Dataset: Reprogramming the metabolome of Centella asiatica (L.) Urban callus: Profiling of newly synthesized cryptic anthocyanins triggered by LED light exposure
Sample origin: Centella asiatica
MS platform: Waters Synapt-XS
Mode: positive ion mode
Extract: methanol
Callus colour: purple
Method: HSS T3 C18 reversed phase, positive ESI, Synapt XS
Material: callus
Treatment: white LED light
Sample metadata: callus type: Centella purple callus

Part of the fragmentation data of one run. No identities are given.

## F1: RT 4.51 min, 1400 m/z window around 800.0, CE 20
[105.099:999]

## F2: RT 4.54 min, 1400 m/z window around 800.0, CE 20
[105.099:999]

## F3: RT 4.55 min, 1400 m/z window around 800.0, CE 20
[105.100:999]

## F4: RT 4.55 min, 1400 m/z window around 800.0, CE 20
[105.099:999]

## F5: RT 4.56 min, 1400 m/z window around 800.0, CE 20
[105.103:999]

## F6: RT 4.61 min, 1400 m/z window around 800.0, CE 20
[1184.834:999]

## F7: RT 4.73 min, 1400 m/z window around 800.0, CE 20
[249.076:999]

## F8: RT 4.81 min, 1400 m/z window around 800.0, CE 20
[166.066:999]

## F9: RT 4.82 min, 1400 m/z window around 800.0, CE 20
[166.066:999]

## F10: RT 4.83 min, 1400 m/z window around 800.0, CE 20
[166.062:999]

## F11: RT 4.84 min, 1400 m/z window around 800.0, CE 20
[308.114:897]
[308.104:999]

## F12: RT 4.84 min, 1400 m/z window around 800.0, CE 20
[308.104:938]
[308.093:999]

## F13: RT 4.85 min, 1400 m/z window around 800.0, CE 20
[308.112:522]
[308.095:999]
[308.086:577]
[308.073:222]

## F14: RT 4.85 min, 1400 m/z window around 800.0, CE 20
[308.131:638]
[308.112:999]
[308.098:638]
[308.086:361]

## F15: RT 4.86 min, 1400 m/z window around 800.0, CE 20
[308.122:877]
[308.111:693]
[308.099:999]

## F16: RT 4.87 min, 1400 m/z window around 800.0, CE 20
[308.136:454]
[308.104:999]

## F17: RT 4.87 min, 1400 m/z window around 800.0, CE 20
[308.128:999]
[308.107:951]

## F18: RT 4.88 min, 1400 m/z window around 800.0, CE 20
[308.124:409]
[308.108:568]
[308.096:999]

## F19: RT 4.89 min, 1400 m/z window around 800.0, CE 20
[308.125:448]
[308.106:644]
[166.061:999]

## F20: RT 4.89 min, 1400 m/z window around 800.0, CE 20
[308.138:323]
[308.118:999]
[308.104:938]

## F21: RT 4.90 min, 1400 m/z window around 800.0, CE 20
[308.111:706]
[308.099:999]

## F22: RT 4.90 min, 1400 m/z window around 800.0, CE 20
[308.125:295]
[308.104:999]

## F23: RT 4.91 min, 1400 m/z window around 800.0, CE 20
[308.111:999]
[308.093:845]
[308.080:261]

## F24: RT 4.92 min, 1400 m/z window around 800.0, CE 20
[308.100:999]

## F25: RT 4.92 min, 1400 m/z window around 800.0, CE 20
[308.105:999]

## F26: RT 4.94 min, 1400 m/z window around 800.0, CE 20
[1396.401:999]

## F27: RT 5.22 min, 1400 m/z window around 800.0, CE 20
[261.147:885]
[261.141:999]

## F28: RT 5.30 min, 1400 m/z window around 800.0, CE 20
[249.083:999]

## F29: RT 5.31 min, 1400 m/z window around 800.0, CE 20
[231.061:872]
[145.062:999]

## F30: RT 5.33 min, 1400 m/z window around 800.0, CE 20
[249.077:999]

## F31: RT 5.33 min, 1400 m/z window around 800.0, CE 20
[249.080:999]

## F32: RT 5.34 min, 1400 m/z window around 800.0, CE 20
[249.079:999]

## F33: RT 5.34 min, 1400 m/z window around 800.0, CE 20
[249.082:999]
[249.074:423]

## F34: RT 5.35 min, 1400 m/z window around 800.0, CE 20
[127.049:999]

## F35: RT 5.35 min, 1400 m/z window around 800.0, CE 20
[249.085:999]

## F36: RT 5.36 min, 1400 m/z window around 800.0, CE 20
[249.079:999]

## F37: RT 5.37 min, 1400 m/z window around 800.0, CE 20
[249.082:999]

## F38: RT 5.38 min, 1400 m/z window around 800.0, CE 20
[249.083:999]

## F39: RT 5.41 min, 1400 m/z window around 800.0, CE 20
[195.084:999]

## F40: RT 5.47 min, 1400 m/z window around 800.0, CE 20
[163.084:999]

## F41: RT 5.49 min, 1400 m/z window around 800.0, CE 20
[1372.281:999]

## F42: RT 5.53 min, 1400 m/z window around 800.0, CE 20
[261.148:999]
[261.141:824]

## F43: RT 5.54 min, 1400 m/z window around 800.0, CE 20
[261.148:999]

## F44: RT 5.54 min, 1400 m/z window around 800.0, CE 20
[261.141:553]
[261.134:773]
[163.051:999]

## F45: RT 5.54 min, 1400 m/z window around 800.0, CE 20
[163.053:999]

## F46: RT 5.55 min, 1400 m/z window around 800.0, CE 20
[261.154:201]
[261.141:781]
[163.051:999]

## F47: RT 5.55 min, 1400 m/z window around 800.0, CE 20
[261.154:443]
[261.143:765]
[163.057:639]
[163.049:999]

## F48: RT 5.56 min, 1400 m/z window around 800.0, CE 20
[261.154:819]
[261.136:702]
[163.048:999]
[157.130:625]

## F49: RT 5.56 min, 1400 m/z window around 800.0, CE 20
[261.145:943]
[163.054:999]
[157.138:772]
[157.130:416]

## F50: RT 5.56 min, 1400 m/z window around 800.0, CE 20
[261.143:731]
[163.053:999]

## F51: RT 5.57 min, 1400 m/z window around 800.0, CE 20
[261.147:999]
[261.134:319]
[163.048:668]

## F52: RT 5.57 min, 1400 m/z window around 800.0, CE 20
[261.151:631]
[261.137:999]
[163.052:979]

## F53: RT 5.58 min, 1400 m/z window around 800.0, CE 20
[261.148:999]
[163.052:695]

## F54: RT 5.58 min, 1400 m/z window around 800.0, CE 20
[261.150:636]
[261.137:772]
[163.050:999]

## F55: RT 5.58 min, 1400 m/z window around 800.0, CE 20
[261.153:662]
[261.138:777]
[163.051:999]

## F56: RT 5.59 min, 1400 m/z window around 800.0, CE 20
[261.141:855]
[163.052:999]

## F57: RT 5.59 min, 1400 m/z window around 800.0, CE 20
[261.145:782]
[163.050:999]

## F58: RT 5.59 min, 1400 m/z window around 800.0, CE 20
[261.152:606]
[163.047:999]

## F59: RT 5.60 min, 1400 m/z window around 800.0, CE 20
[261.142:637]
[163.052:999]
[163.039:448]

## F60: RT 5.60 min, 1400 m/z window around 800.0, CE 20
[261.160:223]
[261.148:622]
[163.052:999]

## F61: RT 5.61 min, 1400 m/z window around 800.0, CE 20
[163.055:788]
[163.049:999]

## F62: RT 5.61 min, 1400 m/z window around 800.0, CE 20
[163.051:999]

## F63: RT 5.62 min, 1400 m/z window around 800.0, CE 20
[163.048:999]
